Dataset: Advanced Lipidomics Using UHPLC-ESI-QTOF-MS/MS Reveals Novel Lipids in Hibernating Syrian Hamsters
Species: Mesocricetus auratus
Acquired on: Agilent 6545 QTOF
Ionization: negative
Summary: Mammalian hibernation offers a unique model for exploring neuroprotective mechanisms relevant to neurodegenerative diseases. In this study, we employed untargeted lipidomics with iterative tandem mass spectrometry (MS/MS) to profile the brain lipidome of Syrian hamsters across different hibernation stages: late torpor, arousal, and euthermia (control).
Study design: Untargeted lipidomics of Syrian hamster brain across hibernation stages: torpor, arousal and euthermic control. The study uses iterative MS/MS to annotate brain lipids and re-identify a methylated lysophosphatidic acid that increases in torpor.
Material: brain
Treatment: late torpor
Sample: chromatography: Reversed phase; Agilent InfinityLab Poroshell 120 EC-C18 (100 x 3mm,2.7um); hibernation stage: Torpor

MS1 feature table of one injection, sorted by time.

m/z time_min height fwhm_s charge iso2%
918.583 11.88 4.1e3 6 - -
822.603 11.88 3.1e3 3 1 -
415.306 11.88 2.6e3 3 - -
1152.672 11.88 2.4e3 2 - -
843.598 11.88 1.3e3 3 - -
1130.691 11.88 1.3e3 2 - -
852.572 11.88 1.2e3 4 - -
974.568 11.88 1.1e3 2 - -
291.199 11.89 7.6e3 326 1 -
856.686 11.89 6.2e3 3 1 -
211.061 11.89 6.2e3 50 1 -
118.923 11.89 6.1e3 3 - -
850.674 11.89 6.0e3 3 1 21
675.541 11.89 3.8e3 4 1 -
453.393 11.89 3.4e3 36 - -
670.598 11.89 2.2e3 3 - -
691.553 11.89 2.2e3 3 - -
743.611 11.89 1.7e3 3 - -
796.664 11.89 1.6e3 2 - -
455.278 11.89 1.5e3 4 - -
689.553 11.89 1.5e3 2 - -
306.217 11.89 1.3e3 10 - -
157.122 11.89 1.3e3 4 - -
809.584 11.89 1.2e3 12 - -
171.138 11.89 1.0e3 4 - -
419.301 11.90 5.1e3 26 1 -
523.330 11.90 5.0e3 19 1 -
752.549 11.90 5.0e3 3 - -
724.518 11.90 4.2e3 2 1 -
830.588 11.90 3.5e3 72 - -
158.974 11.90 2.7e3 4 - -
918.757 11.90 2.3e3 2 - -
904.742 11.90 2.2e3 2 - -
696.614 11.90 2.1e3 4 1 -
674.491 11.90 2.1e3 2 - -
740.638 11.90 2.0e3 4 1 -
469.027 11.90 2.0e3 2 - -
285.221 11.90 2.0e3 2 - -
223.022 11.90 1.9e3 5 - -
713.432 11.90 1.4e3 36 - -
899.781 11.90 1.4e3 2 - -
347.010 11.90 1.2e3 3 - -
732.576 11.91 6.0e3 3 1 -
676.598 11.91 5.6e3 3 1 -
638.572 11.91 4.0e3 3 1 -
599.344 11.91 2.9e3 39 - -
856.605 11.91 2.2e3 17 1 -
874.821 11.91 2.1e3 2 - -
303.231 11.91 2.0e3 3 - -
936.680 11.91 1.8e3 2 - -
972.732 11.91 1.5e3 2 - -
724.606 11.91 1.5e3 2 - -
130.943 11.91 1.4e3 3 - -
877.694 11.91 1.4e3 2 - -
447.270 11.91 1.2e3 2 - -
666.601 11.91 1.1e3 3 - -
1054.675 11.92 5.7e3 3 1 -
618.582 11.92 5.6e3 4 1 -
636.592 11.92 4.1e3 4 1 -
282.251 11.92 4.1e3 15 - -
771.590 11.92 2.7e3 2 - -
1120.843 11.92 2.1e3 3 1 -
708.613 11.92 2.1e3 2 - -
1136.678 11.92 1.9e3 2 - -
1148.874 11.92 1.8e3 2 1 -
902.853 11.92 1.5e3 3 - -
1634.332 11.92 1.4e3 2 - -
928.598 11.92 1.4e3 2 - -
622.576 11.92 1.3e3 2 - -
1008.654 11.92 1.3e3 2 - -
1092.938 11.92 7.5e3 3 1 28
892.692 11.92 6.8e3 4 1 50
1064.906 11.92 6.0e3 3 1 37
972.671 11.92 5.5e3 3 1 20
1086.857 11.92 2.9e3 3 1 -
1134.857 11.92 2.8e3 3 1 -
769.621 11.92 2.7e3 3 1 -
890.591 11.92 2.7e3 3 1 -
1100.873 11.92 2.5e3 3 1 -
648.593 11.92 2.3e3 5 - -
1006.677 11.92 2.3e3 2 - -
1114.888 11.92 2.2e3 2 1 -
888.593 11.92 2.2e3 2 1 -
1592.324 11.92 2.2e3 2 1 -
1114.696 11.92 2.1e3 3 - -
593.408 11.92 1.9e3 10 - -
752.611 11.92 1.1e3 5 - -
727.571 11.92 1.1e3 2 - -
822.644 11.93 6.1e3 3 1 -
339.325 11.93 5.3e3 40 - -
896.645 11.93 4.6e3 3 1 -
927.676 11.93 4.1e3 3 - -
1117.699 11.93 3.4e3 3 1 -
519.369 11.93 1.9e3 21 - -
831.595 11.93 1.9e3 21 - -
929.651 11.93 1.6e3 2 - -
1009.674 11.93 1.3e3 2 - -
975.677 11.93 1.2e3 2 - -
533.387 11.93 1.1e3 6 - -
796.630 11.94 3.2e3 4 1 -
695.629 11.95 3.9e3 3 - -
553.498 11.95 1.9e3 4 - -
1636.344 11.95 1.7e3 4 - -
829.583 11.95 1.2e3 3 - -
964.667 11.96 8.0e3 3 1 -
1610.335 11.96 5.2e3 2 1 -
1050.703 11.96 5.2e3 4 1 -
758.591 11.96 5.1e3 4 1 -
910.702 11.96 3.3e3 8 1 -
990.683 11.96 3.1e3 3 1 -
1110.946 11.96 2.7e3 2 1 -
918.641 11.96 2.4e3 4 1 -
684.611 11.96 2.4e3 6 - -
1072.685 11.96 2.2e3 5 1 -
699.579 11.96 1.7e3 5 - -
223.081 11.96 1.3e3 41 - -
454.397 11.96 1.2e3 7 - -
1628.343 11.97 7.7e3 2 1 52
1046.670 11.97 6.3e3 4 1 -
644.597 11.97 5.3e3 3 1 -
1056.901 11.97 5.0e3 3 1 -
1092.867 11.97 4.7e3 3 1 -
1078.852 11.97 4.6e3 3 1 -
1112.836 11.97 4.3e3 2 1 -
1126.851 11.97 4.2e3 3 1 40
986.659 11.97 4.1e3 3 1 -
710.626 11.97 3.8e3 8 1 -
1140.865 11.97 3.6e3 3 1 -
932.702 11.97 3.1e3 3 1 -
918.685 11.97 2.9e3 3 1 109
667.514 11.97 2.5e3 19 - -
1000.737 11.97 2.4e3 2 1 -
1082.916 11.97 2.4e3 3 1 -
1575.257 11.97 2.2e3 2 - -
1128.673 11.97 1.8e3 3 - -
1106.691 11.97 1.7e3 3 - -
713.604 11.97 1.7e3 2 - -
958.716 11.97 1.6e3 3 - -
1650.323 11.97 1.5e3 2 - -
946.659 11.97 1.4e3 3 - -
1556.245 11.97 1.2e3 2 - -
1614.330 11.97 7.4e3 2 1 54
742.574 11.97 7.3e3 4 1 -
900.681 11.97 6.8e3 6 - -
956.658 11.97 6.7e3 6 1 60
1640.344 11.97 3.4e3 2 1 -
854.590 11.97 3.1e3 5 1 -
857.600 11.97 2.8e3 3 - -
880.597 11.97 2.7e3 5 1 -
1026.751 11.97 1.8e3 2 - -
824.580 11.97 1.8e3 3 - -
930.688 11.97 1.6e3 2 - -
984.672 11.97 1.4e3 2 - -
920.594 11.97 1.3e3 2 - -
912.645 11.97 1.3e3 2 - -
1583.262 11.97 1.1e3 2 - -
981.703 11.98 3.8e3 2 - -
1104.869 11.98 3.6e3 4 1 102
1626.328 11.98 3.4e3 3 1 -
1090.855 11.98 3.3e3 3 1 -
768.590 11.98 3.3e3 4 - -
1118.883 11.98 3.0e3 3 1 64
1138.854 11.98 3.0e3 3 1 -
1068.902 11.98 3.0e3 2 1 -
1152.867 11.98 2.6e3 3 1 -
1124.838 11.98 2.2e3 3 1 -
1132.899 11.98 1.4e3 2 - -
832.617 11.99 7.6e3 3 1 -
944.614 11.99 7.1e3 2 1 30
976.667 11.99 6.7e3 3 1 -
780.590 11.99 6.5e3 4 1 17
765.624 11.99 5.0e3 6 1 -
896.684 11.99 4.6e3 3 1 -
1096.933 11.99 4.1e3 3 1 -
930.642 11.99 3.3e3 7 1 -
883.610 11.99 2.6e3 2 - -
769.608 11.99 1.8e3 2 - -
913.699 11.99 1.5e3 2 - -
1012.648 11.99 1.4e3 5 - -
1058.671 12.00 6.6e3 3 1 20
852.690 12.00 4.7e3 3 1 -
779.596 12.00 3.6e3 10 - -
805.595 12.00 3.4e3 3 - -
855.655 12.00 3.3e3 5 - -
729.570 12.00 2.7e3 4 - -
1140.674 12.00 2.0e3 2 - -
641.536 12.00 1.8e3 5 - -
1039.665 12.00 1.6e3 5 1 -
353.341 12.01 5.1e3 33 1 -
681.529 12.01 3.3e3 9 1 -
467.409 12.01 3.2e3 12 1 -
709.564 12.01 3.1e3 18 - -
976.735 12.01 2.8e3 2 1 -
579.533 12.01 1.5e3 5 - -
888.609 12.01 1.3e3 2 - -
312.298 12.01 1.1e3 5 - -
501.270 12.01 1.1e3 7 - -
892.602 12.02 3.9e3 5 1 -
703.572 12.02 3.5e3 5 - -
630.558 12.02 3.5e3 3 - -
